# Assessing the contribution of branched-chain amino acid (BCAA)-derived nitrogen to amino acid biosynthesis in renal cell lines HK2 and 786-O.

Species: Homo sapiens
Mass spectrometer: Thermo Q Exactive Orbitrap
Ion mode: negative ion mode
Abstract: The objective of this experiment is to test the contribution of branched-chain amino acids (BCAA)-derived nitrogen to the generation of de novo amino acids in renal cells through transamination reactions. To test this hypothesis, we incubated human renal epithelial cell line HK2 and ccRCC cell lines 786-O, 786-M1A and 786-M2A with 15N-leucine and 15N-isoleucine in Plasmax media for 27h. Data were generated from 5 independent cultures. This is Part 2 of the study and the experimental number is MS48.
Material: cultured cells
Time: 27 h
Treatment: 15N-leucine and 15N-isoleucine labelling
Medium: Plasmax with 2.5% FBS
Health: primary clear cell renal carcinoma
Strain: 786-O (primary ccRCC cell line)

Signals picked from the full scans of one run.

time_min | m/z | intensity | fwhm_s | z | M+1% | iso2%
13.07 | 180.981 | 5.0e4 | 17 | - | - | -
13.09 | 154.965 | 7.7e5 | 49 | - | - | -
13.09 | 371.537 | 4.1e5 | 11 | 2 | 38 | -
13.09 | 744.083 | 2.5e5 | 11 | 1 | 45 | 8
13.09 | 94.993 | 1.0e5 | 19 | - | - | -
13.12 | 282.952 | 1.6e5 | 14 | - | - | -
13.12 | 254.903 | 1.4e5 | 13 | - | - | -
13.14 | 85.029 | 3.2e5 | 20 | - | - | -
13.14 | 588.073 | 1.2e5 | 11 | - | - | -
13.14 | 194.927 | 1.0e5 | 8 | - | - | -
13.14 | 432.814 | 5.3e4 | 9 | - | - | -
13.16 | 84.009 | 5.9e5 | 11 | - | - | -
13.16 | 367.017 | 3.1e5 | 12 | - | - | -
13.16 | 275.871 | 2.4e5 | 36 | - | - | -
13.16 | 174.937 | 2.3e5 | 11 | - | - | -
13.16 | 118.942 | 1.0e5 | 24 | - | - | -
13.16 | 272.913 | 5.8e4 | 9 | - | - | -
13.18 | 116.928 | 5.3e5 | 25 | - | - | -
13.18 | 95.980 | 2.6e5 | 18 | - | - | -
13.18 | 612.142 | 9.1e4 | 17 | - | - | -
13.18 | 276.869 | 8.4e4 | 34 | - | - | -
13.18 | 353.848 | 8.4e4 | 31 | - | - | -
13.18 | 212.834 | 7.3e4 | 47 | - | - | -
13.18 | 270.924 | 6.9e4 | 9 | - | - | -
13.18 | 252.914 | 6.3e4 | 19 | - | - | -
13.18 | 216.918 | 6.1e4 | 17 | - | - | -
13.18 | 226.941 | 5.8e4 | 15 | - | - | -
13.18 | 176.926 | 5.4e4 | 8 | - | - | -
13.20 | 264.951 | 1.7e5 | 9 | - | - | -
13.20 | 264.942 | 1.7e5 | 9 | - | - | -
13.20 | 324.918 | 1.3e5 | 11 | - | - | -
13.20 | 111.020 | 1.2e5 | 326 | - | - | -
13.20 | 348.902 | 7.8e4 | 12 | - | - | -
13.20 | 305.068 | 7.3e4 | 10 | - | - | -
13.20 | 508.988 | 5.6e4 | 27 | - | - | -
13.22 | 266.899 | 1.7e5 | 10 | - | - | -
13.22 | 244.951 | 1.5e5 | 11 | - | - | -
13.22 | 611.143 | 1.1e5 | 17 | - | - | -
13.22 | 149.096 | 1.1e5 | 304 | - | - | -
13.22 | 625.945 | 8.0e4 | 22 | - | - | -
13.22 | 368.014 | 7.6e4 | 13 | - | - | -
13.22 | 209.021 | 7.1e4 | 8 | - | - | -
13.22 | 352.967 | 5.7e4 | 8 | - | - | -
13.22 | 350.900 | 5.3e4 | 24 | - | - | -
13.22 | 229.046 | 5.2e4 | 11 | - | - | -
13.24 | 125.900 | 1.9e5 | 15 | - | - | -
13.24 | 96.966 | 1.4e5 | 32 | - | - | -
13.24 | 322.929 | 9.8e4 | 13 | - | - | -
13.24 | 248.053 | 8.8e4 | 9 | - | - | -
13.24 | 276.071 | 6.3e4 | 10 | - | - | -
13.24 | 254.990 | 5.3e4 | 9 | - | - | -
13.24 | 148.964 | 4.7e4 | 5 | - | - | -
13.24 | 334.956 | 4.7e4 | 6 | - | - | -
13.27 | 247.056 | 2.3e5 | 10 | - | - | -
13.27 | 263.474 | 1.7e5 | 42 | - | - | -
13.27 | 261.072 | 8.1e4 | 10 | - | - | -
13.27 | 603.963 | 7.3e4 | 24 | - | - | -
13.27 | 334.838 | 7.0e4 | 29 | - | - | -
13.29 | 527.954 | 5.2e5 | 42 | 1 | 44 | -
13.29 | 114.936 | 9.1e4 | 68 | - | - | -
13.29 | 545.967 | 6.7e4 | 19 | - | - | -
13.29 | 241.059 | 6.1e4 | 15 | - | - | -
13.29 | 202.942 | 5.8e4 | 18 | - | - | -
13.29 | 264.473 | 4.7e4 | 25 | - | - | -
13.31 | 116.928 | 6.1e5 | 9 | - | - | -
13.31 | 352.849 | 4.2e5 | 36 | - | - | -
13.31 | 96.977 | 1.7e5 | 9 | - | - | -
13.31 | 427.017 | 1.5e5 | 29 | - | - | -
13.31 | 430.826 | 8.0e4 | 32 | - | - | -
13.31 | 335.100 | 6.3e4 | 24 | - | - | -
13.31 | 253.923 | 5.7e4 | 24 | - | - | -
13.31 | 275.053 | 5.3e4 | 6 | - | - | -
13.31 | 219.141 | 5.0e4 | 23 | - | - | -
13.33 | 507.988 | 2.0e5 | 38 | - | - | -
13.33 | 125.899 | 1.7e5 | 10 | - | - | -
13.33 | 543.934 | 6.6e4 | 36 | - | - | -
13.33 | 219.207 | 5.4e4 | 19 | - | - | -
13.35 | 252.923 | 4.2e5 | 32 | - | - | -
13.35 | 88.988 | 4.1e5 | 18 | - | - | -
13.35 | 76.970 | 1.9e5 | 52 | - | - | -
13.35 | 274.056 | 1.5e5 | 11 | - | - | -
13.35 | 529.954 | 1.4e5 | 40 | - | - | -
13.35 | 98.966 | 1.3e5 | 308 | - | - | -
13.35 | 402.010 | 9.2e4 | 35 | - | - | -
13.35 | 228.920 | 9.1e4 | 32 | - | - | -
13.37 | 312.890 | 1.9e5 | 25 | - | - | -
13.37 | 330.901 | 1.6e5 | 25 | - | - | -
13.37 | 263.973 | 8.2e4 | 22 | - | - | -
13.37 | 390.867 | 6.8e4 | 19 | - | - | -
13.37 | 176.895 | 4.8e4 | 9 | - | - | -
13.39 | 140.071 | 6.0e4 | 18 | - | - | -
13.39 | 408.878 | 5.7e4 | 10 | - | - | -
13.39 | 130.095 | 5.2e4 | 20 | - | - | -
13.41 | 626.943 | 5.3e4 | 6 | - | - | -
13.41 | 210.972 | 4.8e4 | 27 | - | - | -
13.41 | 625.933 | 4.7e4 | 22 | - | - | -
13.43 | 290.967 | 7.8e4 | 10 | - | - | -
13.43 | 340.929 | 5.4e4 | 14 | - | - | -
13.43 | 374.833 | 5.3e4 | 46 | - | - | -
13.46 | 76.970 | 1.8e5 | 10 | - | - | -
13.46 | 189.040 | 7.2e4 | 17 | - | - | -
13.46 | 294.867 | 7.1e4 | 102 | - | - | -
13.48 | 155.071 | 6.7e4 | 121 | - | - | -
13.48 | 527.972 | 4.8e4 | 33 | - | - | -
13.50 | 262.056 | 1.0e5 | 10 | - | - | -
13.50 | 428.836 | 5.3e4 | 22 | 1 | 28 | -
13.52 | 118.951 | 2.8e5 | 6 | - | - | -
13.52 | 248.938 | 6.6e4 | 9 | - | - | -
13.52 | 190.998 | 5.7e4 | 9 | - | - | -
13.52 | 232.045 | 5.6e4 | 14 | - | - | -
13.54 | 191.044 | 1.4e5 | 6 | - | - | -
13.54 | 246.935 | 5.6e4 | 8 | - | - | -
13.54 | 191.037 | 5.2e4 | 18 | - | - | -
13.56 | 87.008 | 1.9e5 | 41 | - | - | -
13.56 | 147.029 | 1.9e5 | 31 | - | - | -
13.56 | 175.024 | 9.1e4 | 24 | - | - | -
13.56 | 290.944 | 6.4e4 | 10 | - | - | -
13.56 | 250.941 | 5.4e4 | 10 | - | - | -
13.56 | 122.024 | 4.9e4 | 32 | - | - | -
13.58 | 604.068 | 1.8e5 | 12 | - | - | -
13.58 | 205.034 | 1.6e5 | 14 | - | - | -
13.58 | 254.874 | 9.4e4 | 66 | - | - | -
13.58 | 372.969 | 5.2e4 | 14 | - | - | -
13.60 | 98.024 | 2.7e5 | 28 | - | - | -
13.60 | 96.978 | 1.6e5 | 14 | - | - | -
13.60 | 209.008 | 5.2e4 | 24 | - | - | -
13.60 | 166.022 | 5.0e4 | 99 | - | - | -
13.63 | 380.850 | 7.6e4 | 60 | - | - | -
13.63 | 113.060 | 6.4e4 | 205 | - | - | -
13.65 | 191.028 | 2.2e5 | 22 | - | - | -
13.65 | 396.815 | 6.9e4 | 19 | - | - | -
13.65 | 191.004 | 6.0e4 | 12 | - | - | -
13.65 | 139.022 | 5.3e4 | 73 | - | - | -
13.67 | 118.951 | 2.7e5 | 44 | - | - | -
13.67 | 294.992 | 1.4e5 | 24 | - | - | -
13.69 | 191.031 | 7.5e4 | 9 | - | - | -
13.71 | 305.074 | 9.6e4 | 9 | - | - | -
13.71 | 126.905 | 7.6e4 | 83 | - | - | -
13.71 | 402.832 | 6.9e4 | 19 | - | - | -
13.73 | 304.078 | 2.1e5 | 8 | - | - | -
13.73 | 332.858 | 1.2e5 | 55 | - | - | -
13.73 | 178.843 | 4.7e4 | 40 | - | - | -
13.76 | 84.009 | 6.6e5 | 9 | - | - | -
13.76 | 125.900 | 1.6e5 | 13 | - | - | -
13.76 | 120.045 | 6.0e4 | 223 | - | - | -
13.78 | 76.970 | 1.8e5 | 15 | - | - | -
13.78 | 99.925 | 1.1e5 | 43 | - | - | -
13.78 | 154.998 | 5.7e4 | 13 | - | - | -
13.80 | 98.024 | 2.5e5 | 11 | - | - | -
13.80 | 80.917 | 2.0e5 | 45 | - | - | -
13.80 | 96.977 | 1.7e5 | 6 | - | - | -
13.80 | 180.841 | 4.7e4 | 28 | - | - | -
13.82 | 85.029 | 1.9e5 | 14 | - | - | -
13.82 | 190.994 | 1.0e5 | 15 | - | - | -
13.84 | 121.029 | 7.9e5 | 60 | - | - | -
13.84 | 505.927 | 5.5e4 | 35 | - | - | -
13.84 | 189.076 | 4.9e4 | 54 | - | - | -
13.86 | 138.019 | 5.6e5 | 19 | - | - | -
13.86 | 254.881 | 2.4e5 | 60 | - | - | -
13.86 | 300.884 | 7.7e4 | 77 | - | - | -
13.88 | 105.936 | 6.9e5 | 65 | - | - | -
13.88 | 248.022 | 2.9e5 | 14 | 1 | 12 | -
13.88 | 125.899 | 1.9e5 | 15 | - | - | -
13.88 | 422.086 | 8.6e4 | 10 | - | - | -
13.88 | 126.056 | 5.3e4 | 15 | - | - | -
13.88 | 190.990 | 5.0e4 | 14 | - | - | -
13.90 | 252.883 | 2.6e5 | 55 | - | - | -
13.90 | 204.033 | 1.5e5 | 13 | - | - | -
13.90 | 504.927 | 1.4e5 | 36 | - | - | -
13.92 | 239.139 | 4.3e5 | 251 | - | - | -
13.92 | 80.965 | 2.0e5 | 41 | - | - | -
13.92 | 260.891 | 1.3e5 | 105 | - | - | -
13.92 | 99.925 | 1.2e5 | 10 | - | - | -
13.95 | 483.957 | 2.4e5 | 37 | 1 | 24 | -
13.95 | 192.919 | 1.5e5 | 217 | - | - | -
13.95 | 274.880 | 1.3e5 | 111 | - | - | -
13.97 | 330.860 | 1.1e5 | 55 | - | - | -
13.97 | 270.888 | 8.4e4 | 111 | - | - | -
13.99 | 157.123 | 8.6e5 | 9 | - | - | -
13.99 | 143.107 | 8.4e5 | 5 | - | - | -
13.99 | 350.860 | 2.4e5 | 76 | 1 | 27 | -
13.99 | 442.016 | 9.0e4 | 38 | - | - | -
13.99 | 161.045 | 5.9e4 | 53 | - | - | -
13.99 | 314.848 | 5.0e4 | 36 | - | - | -
14.01 | 273.882 | 3.1e5 | 130 | - | - | -
14.01 | 194.896 | 4.9e4 | 10 | - | - | -
14.03 | 579.025 | 7.4e5 | 12 | 1 | 33 | 10
14.03 | 129.092 | 4.4e5 | 9 | - | - | -
14.03 | 78.919 | 1.9e5 | 56 | - | - | -
14.03 | 176.894 | 5.1e4 | 93 | - | - | -
14.05 | 98.024 | 2.5e5 | 18 | - | - | -
14.07 | 235.953 | 4.2e5 | 112 | - | - | -
14.07 | 251.961 | 7.7e4 | 28 | - | - | -
14.07 | 170.082 | 6.0e4 | 223 | - | - | -
14.07 | 601.007 | 5.5e4 | 12 | - | - | -
14.09 | 121.029 | 7.5e5 | 18 | - | - | -
14.09 | 80.917 | 2.4e5 | 15 | - | - | -
14.09 | 96.960 | 2.4e5 | 10 | - | - | -
14.09 | 78.919 | 1.9e5 | 29 | - | - | -
14.12 | 84.009 | 6.2e5 | 26 | - | - | -
